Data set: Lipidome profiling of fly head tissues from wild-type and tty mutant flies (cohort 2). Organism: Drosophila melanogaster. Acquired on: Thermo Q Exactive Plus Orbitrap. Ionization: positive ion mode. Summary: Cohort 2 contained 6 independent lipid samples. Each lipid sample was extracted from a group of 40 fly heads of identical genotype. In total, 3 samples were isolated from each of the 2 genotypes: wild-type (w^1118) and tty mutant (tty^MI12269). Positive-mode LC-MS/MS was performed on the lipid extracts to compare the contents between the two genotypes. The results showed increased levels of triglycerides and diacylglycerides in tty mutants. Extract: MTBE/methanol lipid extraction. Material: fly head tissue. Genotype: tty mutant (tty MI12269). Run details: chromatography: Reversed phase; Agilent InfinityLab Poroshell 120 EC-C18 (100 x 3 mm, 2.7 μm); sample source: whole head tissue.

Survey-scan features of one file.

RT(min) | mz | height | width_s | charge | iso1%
12.40 | 506.420 | 3.0e6 | 20 | - | -
12.41 | 631.480 | 2.4e6 | 13 | 1 | 41
12.41 | 653.462 | 9.4e5 | 12 | 1 | 38
12.44 | 507.423 | 1.1e6 | 19 | - | -
12.47 | 760.511 | 2.9e6 | 16 | 1 | 45
12.47 | 883.529 | 2.1e6 | 13 | 1 | 53
12.47 | 575.503 | 1.0e6 | 16 | 1 | 39
12.47 | 861.548 | 9.5e5 | 13 | 1 | 52
12.48 | 878.574 | 2.8e6 | 13 | 1 | 54
12.48 | 764.542 | 1.1e6 | 12 | 1 | 44
12.49 | 520.435 | 1.1e6 | 21 | - | -
12.52 | 710.517 | 2.2e6 | 11 | 1 | 45
12.52 | 688.535 | 1.5e6 | 12 | 1 | 41
12.54 | 601.518 | 1.4e6 | 16 | - | -
12.60 | 522.597 | 2.6e6 | 12 | 1 | 39
12.62 | 786.527 | 1.0e7 | 18 | 1 | 46
12.62 | 655.478 | 3.4e6 | 12 | 1 | 41
12.63 | 633.496 | 9.7e6 | 12 | 1 | 41
12.63 | 808.509 | 3.7e6 | 20 | 1 | 49
12.63 | 728.522 | 1.1e6 | 12 | 1 | 46
12.66 | 479.370 | 2.9e6 | 11 | 1 | 29
12.66 | 474.415 | 1.2e6 | 11 | 1 | 29
12.70 | 830.491 | 9.4e5 | 18 | 1 | 46
12.71 | 736.490 | 2.2e6 | 11 | 1 | 43
12.71 | 686.475 | 9.2e5 | 11 | 1 | 37
12.72 | 395.349 | 2.0e6 | 11 | 1 | 25
12.73 | 704.521 | 6.6e6 | 14 | - | -
12.73 | 362.339 | 9.4e5 | 11 | 1 | 24
12.74 | 754.537 | 2.0e6 | 12 | - | -
12.74 | 340.357 | 1.4e6 | 11 | 1 | 24
12.75 | 345.276 | 1.4e6 | 10 | 1 | 22
12.76 | 705.525 | 2.7e6 | 15 | - | -
12.77 | 801.551 | 6.5e6 | 12 | 1 | 55
12.77 | 806.507 | 4.3e6 | 11 | 1 | 56
12.77 | 822.480 | 3.0e6 | 10 | 1 | 55
12.78 | 755.541 | 9.7e5 | 14 | 1 | 27
12.79 | 340.320 | 1.1e6 | 11 | 1 | 23
12.82 | 726.503 | 2.0e6 | 15 | - | -
12.82 | 635.512 | 1.5e6 | 11 | 1 | 35
12.82 | 379.354 | 1.4e6 | 12 | - | -
